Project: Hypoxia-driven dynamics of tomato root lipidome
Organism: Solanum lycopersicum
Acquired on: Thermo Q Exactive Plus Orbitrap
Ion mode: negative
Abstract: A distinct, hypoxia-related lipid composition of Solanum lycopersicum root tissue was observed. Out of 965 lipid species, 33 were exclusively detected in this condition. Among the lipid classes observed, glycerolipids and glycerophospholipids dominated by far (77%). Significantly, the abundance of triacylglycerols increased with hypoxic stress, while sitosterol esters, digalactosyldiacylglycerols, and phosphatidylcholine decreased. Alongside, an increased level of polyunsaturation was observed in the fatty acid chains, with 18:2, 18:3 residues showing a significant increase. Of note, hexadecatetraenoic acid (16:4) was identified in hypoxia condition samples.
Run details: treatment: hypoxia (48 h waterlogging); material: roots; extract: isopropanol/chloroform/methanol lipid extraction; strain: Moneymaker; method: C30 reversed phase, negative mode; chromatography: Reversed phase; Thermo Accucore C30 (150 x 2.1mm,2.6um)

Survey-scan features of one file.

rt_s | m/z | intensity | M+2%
1547 | 134.8934 | 4.0e5 | -
1547 | 210.8484 | 1.6e5 | -
1547 | 112.9449 | 1.5e5 | -
1547 | 206.8502 | 1.4e5 | -
1547 | 136.8904 | 1.4e5 | -
1547 | 208.8483 | 1.1e5 | -
1547 | 160.9174 | 1.1e5 | -
1547 | 214.8510 | 9.3e4 | -
1547 | 113.0247 | 8.3e4 | -
1547 | 214.8460 | 7.6e4 | -
1547 | 117.9237 | 6.4e4 | -
1549 | 655.6039 | 4.8e5 | 13
1549 | 226.9781 | 4.8e5 | -
1549 | 407.1688 | 1.1e5 | -
1551 | 465.4674 | 2.8e5 | -
1551 | 643.5312 | 2.5e5 | -
1551 | 158.9771 | 1.1e5 | -
1551 | 193.9309 | 5.9e4 | -
1552 | 222.8778 | 6.1e5 | -
1552 | 220.8771 | 4.0e5 | -
1552 | 216.8792 | 3.4e5 | -
1552 | 899.6988 | 3.3e5 | 26
1552 | 218.8775 | 2.3e5 | -
1552 | 163.8394 | 1.4e5 | -
1552 | 168.8354 | 7.8e4 | -
1552 | 158.8922 | 6.5e4 | -
1554 | 551.1990 | 4.8e5 | -
1554 | 219.8782 | 4.2e5 | -
1554 | 190.8877 | 3.0e5 | -
1554 | 221.8784 | 2.8e5 | -
1554 | 197.9626 | 2.7e5 | -
1554 | 180.9723 | 2.5e5 | -
1554 | 261.9142 | 2.4e5 | -
1554 | 224.8799 | 2.4e5 | -
1554 | 235.0848 | 2.1e5 | 46
1554 | 342.8550 | 2.0e5 | -
1554 | 188.8870 | 2.0e5 | -
1554 | 341.8574 | 1.9e5 | -
1554 | 184.8890 | 1.6e5 | -
1554 | 170.8324 | 1.5e5 | -
1554 | 260.9164 | 1.4e5 | -
1554 | 183.8971 | 1.2e5 | -
1554 | 165.8364 | 1.2e5 | -
1554 | 340.8597 | 9.0e4 | -
1554 | 193.0379 | 8.8e4 | -
1554 | 222.0304 | 7.3e4 | -
1554 | 193.0275 | 6.6e4 | -
1554 | 251.8853 | 6.6e4 | -
1554 | 280.8985 | 6.3e4 | -
1554 | 172.8293 | 6.2e4 | -
1554 | 314.0972 | 6.0e4 | -
1554 | 173.8682 | 6.0e4 | -
1555 | 106.9171 | 8.6e4 | -
1557 | 856.6806 | 2.6e5 | -
1559 | 731.6352 | 1.9e5 | -
1559 | 112.9456 | 1.4e5 | -
1559 | 127.0387 | 7.7e4 | -
1560 | 639.5723 | 1.3e5 | -
1562 | 597.1889 | 1.5e5 | -
1562 | 643.1786 | 6.9e4 | -
1564 | 116.9196 | 5.9e5 | -
1564 | 551.1990 | 3.1e5 | -
1564 | 118.9229 | 2.8e5 | -
1564 | 112.9801 | 2.2e5 | -
1564 | 437.2059 | 1.5e5 | -
1564 | 112.9443 | 1.5e5 | -
1564 | 271.0162 | 1.1e5 | -
1564 | 258.9009 | 6.7e4 | -
1564 | 158.8921 | 6.5e4 | -
1565 | 212.8492 | 2.8e5 | -
1565 | 209.8493 | 1.9e5 | -
1567 | 134.8935 | 4.2e5 | -
1567 | 206.8503 | 1.7e5 | -
1568 | 136.8905 | 1.4e5 | -
1570 | 527.4667 | 6.2e4 | -
1572 | 882.6960 | 2.0e5 | -
1572 | 465.4672 | 8.7e4 | -
1572 | 643.5315 | 7.2e4 | -
1573 | 210.8485 | 1.8e5 | -
1573 | 214.8511 | 1.1e5 | -
1573 | 214.8460 | 8.5e4 | -
1573 | 196.8539 | 6.2e4 | -
1575 | 724.6828 | 1.1e5 | -
1578 | 693.6196 | 1.4e5 | -
1578 | 113.0247 | 8.8e4 | -
1581 | 887.6987 | 2.2e5 | -
1583 | 112.9802 | 2.2e5 | -
1583 | 525.4889 | 1.6e5 | -
1584 | 407.1689 | 1.6e5 | -
1584 | 112.9455 | 1.6e5 | -
1584 | 643.1786 | 6.2e4 | -
1586 | 573.5255 | 1.5e5 | -
1588 | 280.8984 | 1.0e5 | -
1588 | 314.0973 | 8.6e4 | -
1588 | 329.9018 | 6.7e4 | -
1589 | 220.8771 | 6.0e5 | -
1589 | 197.9626 | 5.2e5 | -
1589 | 219.8782 | 5.2e5 | -
1589 | 216.8792 | 5.1e5 | -
1589 | 190.8876 | 3.9e5 | -
1589 | 224.8799 | 3.4e5 | -
1589 | 162.8925 | 3.1e5 | -
1589 | 221.8784 | 3.1e5 | -
1589 | 163.8393 | 2.8e5 | -
1589 | 188.8870 | 2.7e5 | -
1589 | 184.8890 | 2.7e5 | 59
1589 | 218.8775 | 2.7e5 | -
1589 | 187.8881 | 2.6e5 | -
1589 | 154.9727 | 2.5e5 | -
1589 | 165.8364 | 2.4e5 | -
1589 | 156.8938 | 2.2e5 | -
1589 | 183.8971 | 2.2e5 | -
1589 | 159.8929 | 2.0e5 | -
1589 | 195.0244 | 1.9e5 | -
1589 | 342.8551 | 1.8e5 | -
1589 | 173.8682 | 1.8e5 | -
1589 | 168.8353 | 1.7e5 | -
1589 | 264.9346 | 1.6e5 | -
1589 | 189.8882 | 1.5e5 | -
1589 | 129.8780 | 1.5e5 | -
1589 | 175.8654 | 1.2e5 | -
1589 | 161.8931 | 1.2e5 | -
1589 | 251.8854 | 1.1e5 | -
1589 | 190.9277 | 1.0e5 | -
1589 | 172.8292 | 9.7e4 | -
1589 | 241.8564 | 9.7e4 | -
1589 | 173.9253 | 9.6e4 | -
1589 | 293.0494 | 9.6e4 | -
1589 | 320.0600 | 9.5e4 | -
1589 | 131.8751 | 8.5e4 | -
1589 | 139.9070 | 7.8e4 | -
1589 | 127.0364 | 7.2e4 | -
1589 | 167.8333 | 6.8e4 | -
1589 | 125.8912 | 6.7e4 | -
1594 | 913.7144 | 4.0e5 | -
1596 | 901.7144 | 1.5e5 | -
1596 | 180.8586 | 9.8e4 | -
1596 | 177.8592 | 6.4e4 | -
1597 | 212.8491 | 3.1e5 | -
1597 | 209.8493 | 2.2e5 | -
1597 | 210.8484 | 2.1e5 | -
1597 | 112.9977 | 7.8e4 | -
1597 | 178.8582 | 7.7e4 | -
1599 | 206.8503 | 2.1e5 | -
1599 | 208.8483 | 1.5e5 | -
1599 | 214.8460 | 1.1e5 | -
1601 | 479.4832 | 5.8e5 | -
1601 | 116.9195 | 4.7e5 | -
1601 | 407.1689 | 1.5e5 | -
1601 | 211.8502 | 1.1e5 | -
1601 | 174.8601 | 7.7e4 | -
1601 | 336.8558 | 6.3e4 | -
1604 | 112.9977 | 8.6e4 | -
1606 | 748.6170 | 9.6e4 | -
1607 | 927.7301 | 3.7e5 | 25
1607 | 695.6351 | 1.1e5 | -
1610 | 493.4990 | 1.1e5 | -
1610 | 127.0387 | 8.5e4 | -
1610 | 671.5628 | 8.2e4 | -
1612 | 915.7302 | 4.3e5 | -
1612 | 112.9810 | 1.7e5 | -
1614 | 112.9801 | 2.1e5 | -
1615 | 117.9350 | 3.7e5 | -
1615 | 271.0162 | 1.5e5 | -
1615 | 214.8511 | 1.4e5 | -
1619 | 927.7302 | 2.6e5 | -
1620 | 190.8877 | 3.8e5 | -
1620 | 160.8917 | 2.1e5 | -
1620 | 320.0600 | 1.0e5 | -
1620 | 193.8788 | 8.0e4 | -
1620 | 194.8776 | 7.4e4 | -
1620 | 243.8535 | 6.5e4 | -
1620 | 923.7358 | 6.3e4 | -
1620 | 174.8281 | 6.1e4 | -
1622 | 220.8771 | 6.0e5 | -
1622 | 221.8784 | 3.5e5 | -
1622 | 195.0244 | 2.2e5 | -
1622 | 186.8873 | 1.6e5 | -
1622 | 799.6977 | 1.4e5 | -
1622 | 293.0494 | 1.2e5 | -
1622 | 129.8780 | 8.9e4 | -
1622 | 280.8984 | 8.3e4 | -
1622 | 175.8653 | 6.4e4 | -
1623 | 180.9723 | 6.1e5 | -
1623 | 219.8782 | 5.9e5 | -
1623 | 216.8792 | 5.1e5 | -
1623 | 218.8775 | 3.3e5 | -
1623 | 170.8324 | 3.1e5 | -
1623 | 163.8394 | 3.0e5 | -
1623 | 165.8364 | 2.8e5 | -
1623 | 188.8870 | 2.8e5 | -
1623 | 154.9727 | 2.7e5 | -
1623 | 187.8881 | 2.5e5 | -
1623 | 168.8354 | 2.1e5 | -
1623 | 264.9346 | 1.8e5 | -
1623 | 172.8292 | 1.6e5 | -
1623 | 192.8897 | 1.4e5 | -
1623 | 164.8945 | 1.3e5 | -
1623 | 196.8784 | 1.3e5 | -
1623 | 241.8564 | 1.2e5 | -
